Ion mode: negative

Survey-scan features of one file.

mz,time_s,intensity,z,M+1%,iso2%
769.203,263,1.4e2,-,-,-
307.780,264,4.4e1,-,-,-
593.134,265,1.8e3,1,33,9
723.194,265,1.2e2,-,-,-
304.776,268,6.0e1,-,-,-
1220.427,269,5.7e1,-,-,-
300.782,269,4.6e1,-,-,-
308.773,270,5.0e1,-,-,-
579.160,274,2.6e3,-,-,-
723.031,274,1.8e3,1,33,-
721.032,274,1.4e3,1,71,-
679.067,274,1.3e3,1,32,52
725.051,274,1.2e3,1,34,24
720.033,274,1.1e3,-,-,-
717.032,274,8.7e2,-,-,-
719.033,274,7.0e2,-,-,-
718.046,274,4.1e2,-,-,-
431.086,274,3.4e2,-,-,-
677.065,274,2.8e2,1,36,-
672.063,274,2.2e2,-,-,-
782.987,274,1.8e2,1,43,-
683.059,274,1.5e2,-,-,-
778.966,274,1.4e2,-,-,-
824.958,274,1.3e2,-,-,-
822.954,274,1.3e2,-,-,-
645.130,274,1.0e2,-,-,-
803.999,274,9.8e1,-,-,-
1359.131,274,7.2e1,-,-,-
851.917,274,5.5e1,-,-,-
864.945,274,4.4e1,-,-,-
577.138,275,5.7e4,1,30,-
1155.292,275,1.6e4,1,69,16
593.138,275,8.7e2,-,-,-
639.108,275,9.6e1,-,-,-
818.959,275,9.2e1,1,73,-
849.909,275,8.9e1,-,-,-
804.979,277,8.2e1,-,-,-
595.135,277,7.4e1,-,-,-
607.150,280,1.9e4,-,-,-
608.161,280,3.7e3,-,-,-
755.072,280,1.1e3,1,37,41
1215.315,280,1.1e3,-,-,-
753.042,280,6.5e2,-,-,-
463.075,280,3.8e2,-,-,-
747.041,280,3.6e2,-,-,-
749.045,280,3.1e2,-,-,-
711.075,280,2.6e2,-,-,-
461.096,280,2.4e2,-,-,-
707.071,280,1.7e2,-,-,-
874.925,280,9.2e1,-,-,-
496.232,283,1.4e2,-,-,-
308.778,283,4.4e1,-,-,-
305.774,285,4.8e1,-,-,-
1058.378,285,4.7e1,-,-,-
389.114,286,1.6e2,-,-,-
302.778,286,6.2e1,-,-,-
737.047,292,2.2e2,-,-,-
224.059,292,2.1e2,-,-,-
440.985,292,1.3e2,-,-,-
588.905,292,1.3e2,-,-,-
396.996,292,7.9e1,-,-,-
438.985,292,4.9e1,-,-,-
223.052,293,6.8e2,-,-,-
496.231,293,3.1e2,1,30,-
193.045,293,5.4e1,-,-,-
305.780,295,5.0e1,-,-,-
133.010,297,5.5e1,-,-,-
308.776,298,5.2e1,-,-,-
302.778,300,7.1e1,-,-,-
1058.373,301,1.5e3,1,59,22
1185.257,301,6.2e1,-,-,-
1107.309,301,5.7e1,-,-,-
1114.290,302,2.1e2,1,50,-
1186.252,302,7.9e1,-,-,-
304.778,302,6.8e1,-,-,-
146.893,302,4.3e1,-,-,-
447.079,304,1.2e2,-,-,-
302.775,304,6.2e1,-,-,-
477.090,305,4.6e2,-,-,-
308.773,309,4.6e1,-,-,-
1144.373,313,1.9e2,1,68,-
158.887,316,9.2e1,-,-,-
308.777,317,5.6e1,-,-,-
307.776,323,5.6e1,-,-,-
896.323,324,2.1e2,1,54,-
308.771,328,5.1e1,-,-,-
305.776,331,6.3e1,-,-,-
307.775,331,4.6e1,-,-,-
403.032,333,1.2e3,1,26,-
407.032,333,8.2e1,-,-,-
240.859,333,4.4e1,-,-,-
720.258,334,8.4e2,1,45,-
776.173,334,1.2e2,1,43,-
718.240,334,1.2e2,1,54,-
846.128,334,7.5e1,1,49,-
842.138,334,4.3e1,-,-,-
302.777,337,5.9e1,-,-,-
306.775,340,6.1e1,-,-,-
601.254,342,7.2e1,-,-,-
300.782,343,4.6e1,-,-,-
471.098,344,4.9e1,-,-,-
471.106,345,5.1e1,-,-,-
306.776,348,6.5e1,-,-,-
302.777,349,6.7e1,-,-,-
308.776,350,5.5e1,-,-,-
734.273,355,7.8e3,1,34,10
790.193,355,7.2e2,1,45,52
732.257,355,5.3e2,1,55,-
860.151,355,3.6e2,1,66,105
859.152,355,3.0e2,-,-,-
864.153,355,2.2e2,1,42,-
748.249,355,1.6e2,1,70,-
787.185,355,1.3e2,-,-,-
892.117,355,1.3e2,1,63,81
788.184,355,1.1e2,-,-,-
750.267,355,9.1e1,-,-,-
783.210,355,8.5e1,-,-,-
782.258,355,7.3e1,-,-,-
718.238,355,6.7e1,-,-,-
804.174,355,5.1e1,-,-,-
760.184,355,5.0e1,-,-,-
735.952,355,4.7e1,-,-,-
933.083,355,4.6e1,-,-,-
704.263,356,4.7e2,1,36,13
856.151,356,2.0e2,1,62,86
750.258,356,9.6e1,-,-,-
896.125,356,7.0e1,1,65,-
936.084,356,5.6e1,-,-,-
831.168,356,5.6e1,-,-,-
598.227,356,4.9e1,-,-,-
784.199,356,4.6e1,-,-,-
146.894,357,4.5e1,-,-,-
304.775,366,6.9e1,-,-,-
621.263,368,5.2e1,-,-,-
306.775,371,6.4e1,-,-,-
308.775,371,5.6e1,-,-,-
302.779,372,6.2e1,-,-,-
146.895,374,5.3e1,-,-,-
160.887,379,1.3e2,-,-,-
688.265,383,5.6e1,-,-,-
308.773,393,4.5e1,-,-,-
302.778,402,6.8e1,-,-,-
304.779,411,6.5e1,-,-,-
307.777,416,4.9e1,-,-,-
302.777,418,6.2e1,-,-,-
306.778,419,6.3e1,-,-,-
459.098,422,2.4e2,-,-,-
463.094,422,6.3e1,-,-,-
160.887,428,1.3e2,-,-,-
305.775,429,5.9e1,-,-,-
304.776,432,6.7e1,-,-,-
308.774,433,5.5e1,-,-,-
302.774,435,5.4e1,-,-,-
306.778,439,5.2e1,-,-,-
146.894,440,5.4e1,-,-,-
161.888,443,9.9e1,-,-,-
144.891,445,4.5e1,-,-,-
164.888,454,1.2e2,-,-,-
302.776,455,5.8e1,-,-,-
305.778,455,5.3e1,-,-,-
306.778,457,5.9e1,-,-,-
304.776,465,6.1e1,-,-,-
146.893,470,5.3e1,-,-,-
156.889,473,1.0e2,-,-,-
306.775,481,5.4e1,-,-,-
146.894,484,5.3e1,-,-,-
306.772,486,5.2e1,-,-,-
307.776,486,4.2e1,-,-,-
304.777,487,6.1e1,-,-,-
306.777,501,6.1e1,-,-,-
305.780,505,4.2e1,-,-,-
302.776,508,4.7e1,-,-,-
304.772,511,5.5e1,-,-,-
202.888,512,4.5e1,-,-,-
306.777,516,5.3e1,-,-,-
146.896,516,5.0e1,-,-,-
302.775,517,5.0e1,-,-,-
971.408,521,6.4e1,1,44,-
306.773,521,4.4e1,-,-,-
305.777,524,5.2e1,-,-,-
304.773,524,4.7e1,-,-,-
146.893,532,4.9e1,-,-,-
304.776,533,5.2e1,-,-,-
146.896,533,4.6e1,-,-,-
302.779,535,5.0e1,-,-,-
306.777,536,4.7e1,-,-,-
809.368,537,1.2e2,1,62,-
809.356,538,1.1e2,1,66,-
634.996,543,7.2e1,-,-,-
635.005,544,7.0e1,-,-,-
530.070,544,6.2e1,-,-,-
636.999,545,5.7e1,1,34,-
632.970,545,4.4e1,-,-,-
200.887,551,4.8e1,-,-,-
160.887,558,1.2e2,-,-,-
144.891,558,4.9e1,-,-,-
146.895,573,5.0e1,-,-,-
304.779,578,5.4e1,-,-,-
306.773,587,4.5e1,-,-,-
302.778,593,4.7e1,-,-,-
144.893,604,4.5e1,-,-,-
146.893,618,4.6e1,-,-,-
158.888,643,7.9e1,-,-,-
164.890,664,7.1e1,-,-,-
100.964,671,2.2e2,-,-,-
164.887,679,7.8e1,-,-,-
146.895,680,4.4e1,-,-,-
265.139,700,1.0e2,1,18,-
164.889,711,6.0e1,-,-,-
202.887,719,4.3e1,-,-,-
164.887,726,5.8e1,-,-,-
100.930,727,4.2e1,-,-,-
164.888,751,5.8e1,-,-,-
160.888,768,5.2e1,-,-,-
160.886,769,5.2e1,-,-,-
485.270,771,1.2e2,-,-,-
202.887,776,4.2e1,-,-,-
164.889,777,5.1e1,-,-,-
161.888,779,5.0e1,-,-,-
100.929,780,4.9e1,-,-,-
174.859,787,4.5e1,-,-,-
309.167,798,5.9e1,-,-,-
202.887,817,4.3e1,-,-,-
200.886,823,1.4e2,-,-,-
655.404,872,3.2e2,1,42,10
160.929,893,6.5e1,-,-,-
180.935,894,8.3e1,-,-,-
198.889,895,4.8e1,-,-,-
158.932,897,4.7e1,-,-,-
178.938,900,4.7e1,-,-,-
198.892,904,4.9e1,-,-,-
156.890,907,5.5e1,-,-,-
240.861,910,5.4e1,-,-,-
200.887,911,5.2e1,-,-,-
238.861,913,4.8e1,-,-,-
240.866,914,5.8e1,-,-,-
158.891,922,4.4e1,-,-,-
160.888,923,5.9e1,-,-,-
593.148,923,4.3e1,-,-,-
159.889,924,6.1e1,-,-,-
158.887,928,4.2e1,-,-,-
156.890,930,4.8e1,-,-,-
161.888,930,4.3e1,-,-,-
713.165,946,5.3e1,-,-,-
593.145,946,5.2e1,-,-,-
158.890,948,4.6e1,-,-,-
116.922,952,3.2e2,-,-,-
713.160,955,6.1e1,-,-,-
593.149,959,6.8e1,1,33,-
925.205,961,5.0e1,-,-,-
199.845,961,4.9e1,-,-,-
593.139,964,5.3e1,-,-,-
117.922,970,7.3e1,-,-,-
134.891,972,4.7e1,-,-,-
100.929,976,2.7e2,-,-,-
713.156,976,4.8e1,-,-,-
101.929,980,4.5e1,-,-,-
115.914,984,4.5e2,-,-,-
200.852,985,1.6e2,-,-,-
199.845,985,7.8e1,-,-,-
234.815,987,5.0e1,-,-,-
383.697,989,5.1e1,-,-,-
199.844,991,7.3e1,-,-,-
201.853,991,4.6e1,-,-,-
713.164,991,4.6e1,1,64,-
101.930,993,5.6e1,-,-,-
113.923,996,4.7e1,-,-,-
915.577,1006,1.8e2,1,53,20
437.331,1013,1.0e2,1,33,-
199.847,1018,5.3e1,-,-,-
293.170,1019,1.2e2,-,-,-
713.169,1020,5.3e1,-,-,-
593.141,1022,6.2e1,-,-,-
278.982,1023,4.3e1,-,-,-
451.345,1031,1.4e2,-,-,-
278.977,1032,5.6e1,-,-,-
182.983,1039,5.0e1,-,-,-
219.977,1040,4.5e1,-,-,-
713.161,1044,6.1e1,-,-,-
200.849,1045,9.0e1,-,-,-
278.979,1045,5.7e1,-,-,-
178.839,1046,4.4e1,-,-,-
925.205,1052,6.4e1,-,-,-
926.191,1053,4.9e1,-,-,-
169.871,1058,5.4e1,-,-,-
167.873,1058,4.6e1,-,-,-
520.893,1061,6.7e1,-,-,-
384.925,1062,5.7e1,-,-,-
588.884,1062,5.1e1,-,-,-
112.981,1063,2.2e2,-,-,-
248.953,1063,1.1e2,-,-,-
316.939,1063,9.5e1,-,-,-
806.616,1063,8.1e1,-,-,-
158.906,1063,7.5e1,-,-,-
805.602,1065,1.0e2,1,67,-
593.145,1066,8.7e1,-,-,-
160.905,1066,8.1e1,-,-,-
843.523,1068,6.6e1,-,-,-
387.782,1070,5.2e1,-,-,-
122.965,1071,9.3e1,-,-,-
698.550,1072,5.0e1,-,-,-
640.607,1074,7.1e1,-,-,-
102.946,1075,8.3e1,-,-,-
352.837,1076,5.3e1,-,-,-
716.521,1077,5.4e1,-,-,-
190.881,1077,5.2e1,-,-,-
216.823,1077,5.2e1,-,-,-
714.531,1077,4.8e1,-,-,-
218.825,1077,4.6e1,-,-,-
144.892,1077,4.3e1,-,-,-
706.493,1077,4.2e1,-,-,-
362.708,1078,9.2e1,-,-,-
140.895,1078,4.5e1,-,-,-
146.893,1079,7.0e1,-,-,-
710.491,1079,5.4e1,-,-,-
365.713,1079,4.8e1,-,-,-
854.411,1079,4.3e1,-,-,-
449.670,1081,1.0e2,-,-,-
361.712,1081,8.8e1,-,-,-
451.672,1081,8.7e1,-,-,-
357.705,1081,7.2e1,-,-,-
402.701,1081,6.8e1,-,-,-
516.594,1081,5.4e1,-,-,-
298.781,1081,4.6e1,-,-,-
553.602,1081,4.6e1,-,-,-
305.776,1082,1.6e2,-,-,-
303.774,1082,1.0e2,-,-,-
301.778,1082,9.1e1,-,-,-
359.706,1082,8.8e1,-,-,-
310.780,1082,8.7e1,-,-,-
361.705,1082,8.7e1,-,-,-
300.775,1082,8.7e1,-,-,-
521.606,1082,8.7e1,-,-,-
363.710,1082,8.3e1,-,-,-
299.776,1082,8.0e1,-,-,-
447.669,1082,7.5e1,-,-,-
591.558,1082,7.2e1,-,-,-
590.557,1082,6.9e1,-,-,-
518.595,1082,6.5e1,-,-,-
715.510,1082,5.5e1,-,-,-
550.576,1082,5.3e1,-,-,-
512.603,1082,5.1e1,-,-,-
656.484,1082,4.9e1,-,-,-
548.588,1082,4.8e1,-,-,-
515.599,1082,4.7e1,-,-,-
298.775,1082,4.5e1,-,-,-
552.593,1082,4.5e1,-,-,-
642.599,1082,4.4e1,-,-,-
306.775,1083,1.6e2,-,-,-
308.776,1083,1.4e2,-,-,-
307.777,1083,1.4e2,-,-,-
303.777,1083,1.1e2,-,-,-
360.710,1083,9.8e1,-,-,-
452.672,1083,7.8e1,-,-,-
446.663,1083,7.5e1,-,-,-
592.552,1083,7.4e1,-,-,-
358.710,1083,7.3e1,-,-,-
597.556,1083,6.7e1,-,-,-
669.529,1083,6.4e1,-,-,-
550.594,1083,6.2e1,-,-,-
713.493,1083,5.8e1,-,-,-
588.551,1083,5.7e1,-,-,-
671.527,1083,5.3e1,-,-,-
511.606,1083,5.2e1,-,-,-
399.710,1083,4.4e1,-,-,-
356.709,1083,4.2e1,-,-,-
302.777,1084,1.5e2,-,-,-
448.663,1084,1.0e2,-,-,-
595.555,1084,7.3e1,-,-,-
596.552,1084,7.0e1,-,-,-
517.596,1084,6.6e1,-,-,-
598.554,1084,6.2e1,-,-,-
506.609,1084,5.8e1,-,-,-
628.554,1084,5.6e1,-,-,-
408.709,1084,5.6e1,-,-,-
404.697,1084,5.5e1,-,-,-
551.592,1084,4.9e1,-,-,-
431.645,1084,4.3e1,-,-,-
455.671,1084,4.2e1,-,-,-
304.776,1085,1.7e2,-,-,-
362.713,1085,8.4e1,-,-,-
593.554,1085,7.8e1,-,-,-
446.671,1085,6.9e1,-,-,-
521.593,1085,6.5e1,-,-,-
454.659,1085,6.2e1,-,-,-
589.558,1085,6.0e1,-,-,-
546.580,1085,4.4e1,-,-,-
450.669,1086,1.1e2,-,-,-
594.556,1086,7.8e1,-,-,-
364.713,1086,7.7e1,-,-,-
406.703,1086,5.5e1,-,-,-
509.594,1086,4.9e1,-,-,-
524.605,1086,4.8e1,-,-,-
600.554,1086,4.6e1,-,-,-
299.781,1087,6.0e1,-,-,-
366.714,1087,5.4e1,-,-,-
656.494,1087,4.6e1,-,-,-
505.609,1087,4.5e1,-,-,-
309.777,1088,5.5e1,-,-,-
405.701,1088,4.8e1,-,-,-
